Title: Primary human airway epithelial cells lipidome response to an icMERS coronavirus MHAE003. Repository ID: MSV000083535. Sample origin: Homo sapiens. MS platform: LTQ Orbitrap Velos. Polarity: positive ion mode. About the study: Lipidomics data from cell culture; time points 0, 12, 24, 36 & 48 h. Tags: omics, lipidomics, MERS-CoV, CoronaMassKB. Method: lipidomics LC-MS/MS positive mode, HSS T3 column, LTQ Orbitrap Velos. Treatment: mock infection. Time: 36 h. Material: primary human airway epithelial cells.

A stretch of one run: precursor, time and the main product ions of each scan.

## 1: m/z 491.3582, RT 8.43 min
Strong (20-100%): 116.083	376.293. Weak (0-20%): 377.263	433.362	473.353.

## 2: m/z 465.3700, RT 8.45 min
Strong (20-100%): 376.303	377.310	378.268	447.337. Weak (0-20%): 260.208	335.058	351.258	352.250	353.293	364.323	402.416	405.220	407.172	409.187	420.316	433.358	446.329	448.411.

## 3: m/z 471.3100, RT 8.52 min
Strong (20-100%): 102.091	471.306. Weak (0-20%): 123.117	128.107	171.138	184.169	302.196	424.306.

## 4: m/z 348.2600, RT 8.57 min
Strong (20-100%): 264.142	292.296	306.342	316.246	330.293. Weak (0-20%): 136.159	170.204	248.189	265.079	288.094	289.218	290.166	302.195	304.319	307.312	320.293	325.021	331.337.

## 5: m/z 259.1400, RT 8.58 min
Strong (20-100%): 203.071	217.108	241.181. Weak (0-20%): 137.182	149.054	185.147	187.158	189.242	199.230	201.164	202.102	213.091	215.181	223.122	226.213	227.163	231.222	242.147.

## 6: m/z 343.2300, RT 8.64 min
Strong (20-100%): 243.179	260.163	286.196	325.193. Weak (0-20%): 185.134	221.256	225.127	230.219	240.279	241.253	245.262	258.243	283.298	285.301	297.255	299.207	311.279	326.183.

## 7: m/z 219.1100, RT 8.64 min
Strong (20-100%): 191.179	192.175	201.197. Weak (0-20%): 99.109	119.148	123.150	135.110	136.106	149.171	159.123	161.167	163.111	173.218	175.114	176.166	178.082	201.942	210.152.

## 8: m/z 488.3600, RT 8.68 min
Strong (20-100%): 113.060	376.293	470.321. Weak (0-20%): 255.190	356.355	362.254	377.351	391.328	407.439	411.257	425.338	427.399	428.282	430.302	443.348	453.424	456.391	471.354.

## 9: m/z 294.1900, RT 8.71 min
Strong (20-100%): 209.166	210.102	276.285. Weak (0-20%): 126.125	127.115	132.176	208.267	211.119	219.222	220.244	234.279	236.281	237.277	238.120	240.170	244.117	275.173	277.185.

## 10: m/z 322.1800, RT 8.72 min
Strong (20-100%): 266.167	290.211	303.231	304.189	322.184. Weak (0-20%): 140.040	238.162	248.125	250.238	260.214	261.249	262.200	264.244	276.111	277.184	291.225	292.303	305.222.

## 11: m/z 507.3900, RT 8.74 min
Strong (20-100%): 132.089	395.303	489.351. Weak (0-20%): 353.377	376.325	379.325	394.362	407.283	408.377	420.361	431.414	433.348	447.272	449.421	462.349	471.441	475.424	490.391.

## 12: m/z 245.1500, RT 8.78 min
Strong (20-100%): 245.153. Weak (0-20%): 95.086	123.080	135.080	149.060	161.096	173.096	175.075	175.112	187.112	189.091	199.112	201.127	203.106	203.143	217.122	217.159	227.143.

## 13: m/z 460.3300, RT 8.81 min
Strong (20-100%): 415.351	442.454. Weak (0-20%): 123.162	273.338	281.247	292.299	295.225	358.393	379.419	383.420	397.331	402.469	404.421	414.415	416.200	425.441	428.314	443.379.

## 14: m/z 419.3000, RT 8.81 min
Strong (20-100%): 374.243. Weak (0-20%): 119.049	123.080	140.143	149.060	233.116	245.094	267.155	292.199	301.155	318.181	335.207	349.234	376.259	377.264	401.275.

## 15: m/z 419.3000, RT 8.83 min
Strong (20-100%): 374.430. Weak (0-20%): 335.402	360.408	361.407	375.143	376.435	383.415	401.477	402.422.

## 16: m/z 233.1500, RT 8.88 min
Strong (20-100%): 135.080	149.060	215.143	233.153. Weak (0-20%): 107.049	149.096	159.080	159.117	161.096	173.096	175.112	177.091	177.127	187.111	191.106	205.122	205.158	215.106.

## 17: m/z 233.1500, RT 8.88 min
Strong (20-100%): 135.136	149.155	215.228. Weak (0-20%): 147.116	161.210	163.159	173.172	175.216	177.182	187.168	189.214	191.244	205.206	215.929.

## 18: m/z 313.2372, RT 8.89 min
Strong (20-100%): 99.033	225.283	267.325	295.340. Weak (0-20%): 137.174	140.136	141.079	151.150	171.204	213.247	229.289	271.332	283.327	296.363.

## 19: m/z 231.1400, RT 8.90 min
Strong (20-100%): 107.148	121.140	123.101	135.170	149.181	161.175	189.212	203.247	213.254. Weak (0-20%): 119.077	121.847	156.999	162.090	173.197	185.129	191.111	212.191	214.214.

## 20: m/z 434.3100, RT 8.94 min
Strong (20-100%): 332.317	334.881	371.452	389.345	416.490	417.419. Weak (0-20%): 123.159	185.230	333.380	336.371	360.436	377.443	384.871	390.339	398.487	402.428	406.393	415.337.

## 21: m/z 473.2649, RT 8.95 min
Strong (20-100%): 374.418	441.452	454.514	455.469	456.407. Weak (0-20%): 221.279	253.301	370.447	375.371	399.651	409.211	410.469	413.497	415.448	417.469	426.423	427.516	428.469.

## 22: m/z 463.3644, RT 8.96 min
Strong (20-100%): 376.421	377.422	419.428	446.516. Weak (0-20%): 332.405	352.355	362.408	363.391	378.284	404.426	405.429	406.411	408.164	418.403	420.495	432.513	445.494	447.395.

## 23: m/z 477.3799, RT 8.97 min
Strong (20-100%): 209.146	376.376	377.390	459.475. Weak (0-20%): 209.826	309.360	337.368	364.391	365.445	374.460	378.443	390.386	401.468	419.486	431.452	432.369	445.353	460.417.

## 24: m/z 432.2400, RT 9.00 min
Strong (20-100%): 267.194	369.372	374.415	387.186	414.390	415.372. Weak (0-20%): 123.162	233.260	251.194	269.318	292.341	348.344	353.426	372.413	373.451	376.432	388.033	400.406.

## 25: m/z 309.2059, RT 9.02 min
Strong (20-100%): 195.228	291.298. Weak (0-20%): 119.143	123.141	135.029	139.151	149.097	163.202	173.172	179.196	189.094	208.106	221.252	237.276	253.237	271.743	277.315	292.193.

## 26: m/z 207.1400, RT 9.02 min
Strong (20-100%): 189.242. Weak (0-20%): 105.060	109.144	113.121	125.092	132.870	135.097	136.113	137.155	151.158	175.048	178.215	190.031.

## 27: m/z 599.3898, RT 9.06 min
Strong (20-100%): 216.233	298.329	302.304	385.409	416.368	467.507. Weak (0-20%): 159.105	184.186	210.220	224.233	242.204	424.507	468.475	525.513	538.524	539.562	567.680	581.639.

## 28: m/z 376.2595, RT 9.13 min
Strong (20-100%): 293.255	302.296	358.341. Weak (0-20%): 209.104	292.182	294.156	313.363	318.290	331.410	359.250.

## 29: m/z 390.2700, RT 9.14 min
Strong (20-100%): 306.269	307.302	308.276	372.352. Weak (0-20%): 278.333	288.290	293.347	302.279	316.316	327.141	330.248	345.390	354.434	358.383	362.449	371.459	373.271	374.443.

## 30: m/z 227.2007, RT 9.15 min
Strong (20-100%): 95.086	107.085	109.101	121.101	123.117	135.117	149.132	151.148	191.179	199.113	227.199. Weak (0-20%): 99.080	125.096	127.112	139.112	199.099	209.153	209.190.

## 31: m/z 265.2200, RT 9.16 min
Strong (20-100%): 119.136	123.166	127.151	149.144	187.222	207.155	219.195. Weak (0-20%): 129.142	133.161	141.107	142.167	143.122	153.161	167.161	173.214	209.254	223.282	233.224.

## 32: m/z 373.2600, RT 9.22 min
Strong (20-100%): 328.349	355.331	356.287. Weak (0-20%): 123.105	149.050	271.269	273.272	297.142	313.321	314.191	315.359	316.968	327.345	331.181	341.297	345.385	358.067	359.404.

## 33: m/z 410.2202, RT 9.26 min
Strong (20-100%): 156.184	254.291	298.329	327.367	377.462	391.472	392.462	393.448. Weak (0-20%): 310.347	320.371	321.327	326.308	335.354	336.320	337.398	364.389	365.408	394.423.

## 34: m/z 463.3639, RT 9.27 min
Strong (20-100%): 376.407	418.407	445.456	446.359. Weak (0-20%): 351.399	375.399	377.327	387.437	390.430	403.496	405.447	407.252	417.470	431.363.

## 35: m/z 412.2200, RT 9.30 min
Strong (20-100%): 311.289	329.240	338.321	367.447	393.400	394.396	395.376. Weak (0-20%): 299.316	310.303	327.348	328.370	337.292	349.419	351.359	353.357	355.405	379.445	380.431.

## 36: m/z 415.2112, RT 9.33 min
Strong (20-100%): 119.146	295.236. Weak (0-20%): 91.092	127.108	247.158	259.271	277.256	279.234	299.280	369.391	396.466	397.351.

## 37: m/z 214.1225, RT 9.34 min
Strong (20-100%): 138.122	139.150	155.983	158.149	181.232	197.254. Weak (0-20%): 71.073	110.148	113.093	125.973	129.996	140.146	141.122	150.829	157.058	169.009	173.147	198.035.

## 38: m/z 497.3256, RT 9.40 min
Strong (20-100%): 410.220. Weak (0-20%): 116.107	125.097	140.143	245.090	315.176	329.956	365.028	384.264	415.067.

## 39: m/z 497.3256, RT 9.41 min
Strong (20-100%): 410.358	479.472	480.387. Weak (0-20%): 283.310	379.424	384.402	409.342	423.479	433.532	437.521	439.403	440.461	451.448	452.428	453.412	461.445	465.350	478.548.

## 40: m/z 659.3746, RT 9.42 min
Strong (20-100%): 546.648	547.643	599.515	641.622. Weak (0-20%): 369.403	446.734	487.404	519.574	529.587	543.552	585.604	601.657	623.823	626.914	627.575	640.610	642.704	651.146.

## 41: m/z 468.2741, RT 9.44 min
Strong (20-100%): 405.265	407.373	410.375	422.435	423.463	449.407	450.403	451.417. Weak (0-20%): 243.309	393.438	395.380	408.448	409.431	411.347	412.352	433.431	435.448	436.404.

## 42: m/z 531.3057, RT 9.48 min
Strong (20-100%): 376.419	387.415	390.434	430.479	471.387	473.554	499.484	512.609	513.554	514.497. Weak (0-20%): 156.159	411.446	429.428	457.557	467.538	468.538	470.495	486.495.

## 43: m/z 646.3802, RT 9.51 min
Strong (20-100%): 529.376	534.559	601.497. Weak (0-20%): 201.161	268.296	270.221	329.270	401.346	402.273	506.568	507.571	533.571	557.520	583.480	613.704	614.633	628.582	629.628.

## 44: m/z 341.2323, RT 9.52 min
Strong (20-100%): 210.185	266.211	283.237. Weak (0-20%): 132.102	149.060	151.052	191.107	212.143	248.200	255.137	265.227	267.243	268.207	269.222	273.125	291.243	292.227	309.253.

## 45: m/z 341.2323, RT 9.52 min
Strong (20-100%): 132.104	283.281	291.319	309.351	323.293. Weak (0-20%): 191.210	219.087	225.094	265.306	267.225	268.243	273.195	281.232	285.264	295.344	299.259	305.313	324.308.

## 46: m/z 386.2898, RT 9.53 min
Strong (20-100%): 255.275	323.302	341.350	368.394. Weak (0-20%): 207.221	256.170	266.217	305.364	322.133	341.973	350.380	351.345	354.352	369.347.

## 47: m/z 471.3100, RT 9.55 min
Strong (20-100%): 371.328. Weak (0-20%): 184.208	302.273	331.294	372.268	385.349	415.376	424.433	426.395	441.438	452.499	453.492.

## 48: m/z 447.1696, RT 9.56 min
Strong (20-100%): 391.106	447.169. Weak (0-20%): 259.013	335.044.

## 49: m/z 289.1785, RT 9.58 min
Strong (20-100%): 271.236. Weak (0-20%): 149.128	151.076	167.177	189.123	191.155	215.223	219.238	229.222	231.230	233.190	243.239	245.288	247.185	253.229	261.256	270.303	272.212.

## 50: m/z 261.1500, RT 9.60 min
Strong (20-100%): 139.088	215.266	243.248. Weak (0-20%): 98.105	115.141	121.155	135.162	149.123	163.210	175.162	179.169	187.189	189.196	201.143	203.248	205.209	219.232	243.866.

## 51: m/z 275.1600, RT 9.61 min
Strong (20-100%): 153.105. Weak (0-20%): 135.133	149.135	163.176	175.218	189.211	191.190	203.213	215.273	216.240	217.255	219.230	219.955	233.274	239.281	247.253.

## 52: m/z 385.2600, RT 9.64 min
Strong (20-100%): 265.300	353.406	367.410. Weak (0-20%): 119.116	149.157	249.254	267.294	269.301	297.300	325.383	327.398	329.322	338.735	339.415	340.369	341.335	366.695	368.383.

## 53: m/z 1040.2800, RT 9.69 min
Strong (20-100%): 1005.471	1023.896. Weak (0-20%): 283.153	697.587	716.618	736.224	740.964	893.779	906.563	936.485	948.911	953.880	955.242	968.829	1008.603	1009.640	1010.655	1022.615.

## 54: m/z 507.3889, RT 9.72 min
Strong (20-100%): 395.263	507.389. Weak (0-20%): 140.107	241.140	353.266	435.344.

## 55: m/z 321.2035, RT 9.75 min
Strong (20-100%): 245.204. Weak (0-20%): 154.175	155.173	245.828	263.297	285.354	289.272	291.294	303.321.

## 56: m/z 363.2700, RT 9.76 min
Strong (20-100%): 209.198	291.296	303.344	345.364	346.309	348.376. Weak (0-20%): 149.083	163.129	209.837	247.182	289.311	293.259	305.324	306.351	307.289	317.328	327.325	331.350.

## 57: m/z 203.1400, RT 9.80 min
Strong (20-100%): 133.140	143.036	147.099	161.168	175.150	185.219. Weak (0-20%): 81.109	105.121	107.133	111.108	119.070	123.124	135.082	149.141	157.194	162.074	184.183	186.156.

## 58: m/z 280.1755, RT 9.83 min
Strong (20-100%): 89.032	145.031	151.105	207.177	263.255. Weak (0-20%): 149.187	153.115	206.244	220.274	222.261	223.269	232.250	233.215	234.177	234.883	237.297	252.252	261.186.

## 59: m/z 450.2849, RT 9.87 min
Strong (20-100%): 405.349	433.393. Weak (0-20%): 377.436	387.321	404.375	431.473	432.651.

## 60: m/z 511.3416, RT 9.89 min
Strong (20-100%): 410.314	412.336	453.473	493.402. Weak (0-20%): 364.249	397.404	399.492	406.362	411.300	413.237	435.452	437.479	448.253	451.312	466.362	479.338	492.463	494.499.
